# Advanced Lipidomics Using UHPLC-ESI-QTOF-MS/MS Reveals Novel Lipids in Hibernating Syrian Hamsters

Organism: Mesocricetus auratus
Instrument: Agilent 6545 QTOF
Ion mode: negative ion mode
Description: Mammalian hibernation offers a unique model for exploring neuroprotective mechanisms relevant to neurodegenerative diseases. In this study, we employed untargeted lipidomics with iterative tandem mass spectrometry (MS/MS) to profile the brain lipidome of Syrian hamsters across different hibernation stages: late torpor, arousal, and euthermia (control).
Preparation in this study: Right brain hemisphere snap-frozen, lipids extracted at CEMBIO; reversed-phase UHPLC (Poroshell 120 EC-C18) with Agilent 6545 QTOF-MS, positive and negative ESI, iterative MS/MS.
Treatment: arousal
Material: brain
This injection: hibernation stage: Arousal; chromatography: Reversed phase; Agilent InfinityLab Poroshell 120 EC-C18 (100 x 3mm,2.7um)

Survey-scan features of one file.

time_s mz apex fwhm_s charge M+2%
44 219.087 4.8e3 2 - -
44 203.092 4.6e3 2 - -
44 439.197 4.4e3 2 - -
44 397.186 3.7e3 2 - -
44 241.108 3.6e3 3 - -
44 108.045 3.5e3 2 - -
44 421.186 3.5e3 2 - -
44 423.202 3.4e3 2 - -
44 275.113 3.4e3 2 - -
44 215.093 3.3e3 3 - -
44 259.118 3.2e3 2 - -
44 405.191 3.2e3 2 - -
44 257.103 3.1e3 2 - -
44 291.107 3.0e3 2 - -
44 185.081 3.0e3 2 - -
44 313.128 2.9e3 7 - -
44 103.040 2.4e3 5 - -
44 214.048 2.4e3 3 - -
44 271.082 2.3e3 5 - -
44 255.087 2.3e3 4 - -
44 419.169 2.2e3 7 - -
44 245.066 2.2e3 3 - -
44 271.118 2.0e3 2 - -
44 154.012 1.9e3 4 - -
44 331.138 1.7e3 2 - -
44 197.082 1.6e3 11 - -
44 225.076 1.6e3 9 - -
44 186.078 1.5e3 4 - -
44 367.140 1.4e3 4 - -
44 315.145 1.4e3 2 - -
44 181.052 1.2e3 3 - -
44 457.206 1.2e3 2 - -
44 160.896 5.1e3 1 - -
44 215.032 1.6e3 2 - -
44 158.082 1.3e3 4 - -
45 257.076 6.1e3 2 - -
45 180.062 4.8e3 4 - -
45 131.012 4.3e3 1 - -
45 242.075 4.1e3 2 - -
45 203.020 3.2e3 1 - -
45 236.020 2.0e3 2 - -
45 130.992 1.5e3 5 - -
45 103.059 1.3e3 5 - -
45 356.115 8.3e3 2 - -
45 282.155 7.9e3 2 1 -
45 181.071 7.0e3 3 - -
45 430.072 7.0e3 2 - -
45 1083.983 6.6e3 3 1 -
45 101.024 6.4e3 6 - -
45 222.134 6.0e3 2 - -
45 310.115 4.8e3 2 - -
45 239.078 4.7e3 2 - -
45 184.060 3.6e3 2 - -
45 243.061 3.2e3 4 - -
45 252.145 3.0e3 2 - -
45 380.075 2.4e3 2 - -
45 233.080 2.2e3 6 - -
45 209.066 2.1e3 3 - -
45 183.005 1.9e3 4 - -
45 222.097 1.8e3 2 - -
45 244.985 1.8e3 2 - -
45 206.010 1.8e3 3 - -
45 184.001 1.6e3 5 - -
45 180.989 1.6e3 3 - -
45 230.986 1.5e3 4 - -
45 308.032 1.1e3 2 - -
45 266.090 1.0e3 2 - -
45 292.059 9.5e2 3 - -
46 227.064 6.6e3 3 - -
46 273.049 3.8e3 3 - -
46 217.011 3.1e3 3 - -
46 223.020 3.0e3 3 - -
46 228.039 2.8e3 2 - -
46 170.045 2.5e3 6 - -
46 298.114 2.5e3 3 - -
46 320.997 2.4e3 2 - -
46 325.126 2.4e3 5 - -
46 108.902 2.3e3 2 - -
46 305.023 2.1e3 2 - -
46 336.971 2.0e3 2 - -
46 418.973 2.0e3 2 - -
46 131.071 1.9e3 3 - -
46 317.138 1.8e3 2 - -
46 314.088 1.8e3 4 - -
46 238.994 1.8e3 2 - -
46 251.992 1.7e3 2 - -
46 258.049 1.7e3 3 - -
46 293.033 1.5e3 2 - -
46 403.000 1.4e3 2 - -
46 355.137 1.3e3 8 - -
46 217.030 1.2e3 3 - -
46 196.059 9.2e2 2 - -
46 164.039 3.6e3 6 - -
46 243.039 2.6e3 3 - -
46 271.116 2.3e3 2 - -
46 155.071 1.7e3 9 - -
46 434.948 1.7e3 2 - -
46 143.072 1.7e3 6 - -
46 347.135 1.5e3 8 - -
46 200.033 1.4e3 2 - -
